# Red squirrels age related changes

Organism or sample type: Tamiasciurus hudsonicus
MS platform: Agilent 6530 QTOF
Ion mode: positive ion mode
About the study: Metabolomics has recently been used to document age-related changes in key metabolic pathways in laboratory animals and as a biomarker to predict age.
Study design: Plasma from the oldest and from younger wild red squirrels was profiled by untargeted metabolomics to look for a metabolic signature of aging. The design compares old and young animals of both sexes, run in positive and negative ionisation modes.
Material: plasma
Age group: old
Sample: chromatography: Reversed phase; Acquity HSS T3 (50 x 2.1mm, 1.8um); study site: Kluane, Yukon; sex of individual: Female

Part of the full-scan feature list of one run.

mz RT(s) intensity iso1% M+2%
381.226 1103 1.2e4 25 -
349.203 1104 8.5e3 24 -
331.215 1105 3.9e3 - -
183.138 1106 9.2e3 16 -
343.223 1106 4.7e3 - -
283.204 1107 7.8e3 24 -
309.206 1107 7.5e3 24 -
341.213 1107 6.3e3 24 -
294.635 1110 6.5e3 - -
733.138 1110 4.6e3 36 104
572.294 1111 1.1e4 31 -
153.128 1111 7.8e3 13 -
560.265 1111 7.3e3 - -
273.115 1111 3.9e3 - -
554.248 1112 1.7e4 33 -
516.302 1112 8.6e3 35 14
477.300 1112 7.2e3 37 16
435.264 1112 4.1e3 - -
337.231 1112 4.0e3 - -
251.163 1112 1.4e4 16 -
533.326 1112 7.2e3 36 -
352.247 1113 1.2e4 - -
462.269 1113 1.2e4 37 13
361.204 1113 9.0e3 - -
570.219 1113 6.7e3 - -
569.216 1113 4.7e3 - -
441.282 1113 6.6e3 28 -
254.084 1113 5.7e3 - -
371.219 1113 5.0e3 - -
380.277 1113 4.1e3 - -
271.206 1114 1.1e4 23 -
299.201 1114 5.7e3 29 -
295.118 1114 5.4e3 - -
334.236 1114 5.3e3 - -
373.211 1114 4.4e3 - -
201.164 1114 1.1e4 20 -
285.105 1114 9.1e3 19 -
355.196 1114 6.0e3 - -
227.165 1114 4.8e3 - -
207.602 1114 3.9e3 - -
331.223 1115 6.2e3 - -
460.269 1115 5.8e3 - -
349.232 1115 4.9e3 34 -
771.408 1115 1.8e4 46 17
375.216 1115 7.5e3 25 -
303.219 1115 4.5e3 32 -
404.300 1116 6.4e3 - -
851.398 1116 4.4e3 59 -
302.217 1116 1.9e4 23 8
446.255 1116 4.3e3 37 -
253.181 1116 3.8e3 - -
572.295 1117 7.8e3 28 -
419.257 1117 5.1e3 - -
418.263 1117 1.3e4 - -
294.635 1117 6.7e3 - -
359.219 1118 1.9e4 - -
360.227 1118 4.3e3 - -
405.236 1118 4.0e3 - -
373.203 1119 1.9e4 25 -
301.217 1119 2.5e4 - -
281.174 1120 9.0e3 - -
199.169 1121 5.5e3 14 -
239.164 1122 4.2e3 20 -
337.234 1122 8.1e3 24 -
294.205 1122 7.4e3 - -
272.222 1122 6.7e3 - -
116.986 1122 4.5e3 - -
126.978 1123 9.1e3 - -
167.013 1123 6.8e3 - -
343.225 1124 2.3e4 23 -
321.239 1124 6.4e3 24 -
303.232 1125 7.8e3 25 -
405.226 1125 5.2e3 28 -
211.168 1125 4.4e3 - -
305.177 1126 4.2e3 - -
277.185 1127 7.5e3 - -
309.233 1127 4.0e3 - -
237.154 1127 1.3e4 - -
155.141 1128 4.7e3 - -
418.262 1128 6.5e3 - -
143.961 1129 7.8e3 - -
293.211 1130 1.1e4 - -
373.208 1130 7.2e3 - -
351.216 1130 2.3e4 - -
296.221 1130 6.2e3 31 -
291.164 1130 5.6e3 - -
362.290 1130 4.9e3 - -
228.195 1130 3.8e3 - -
435.273 1131 7.3e3 30 -
409.256 1131 8.2e3 24 -
128.988 1131 6.3e3 - -
407.242 1132 2.3e4 24 -
576.331 1132 6.9e3 39 20
365.230 1132 7.2e3 29 -
333.206 1133 2.2e4 23 -
311.222 1133 1.3e4 22 -
375.216 1133 1.3e4 23 -
479.301 1133 5.3e3 24 -
352.244 1133 9.5e3 - -
227.165 1133 8.1e3 - -
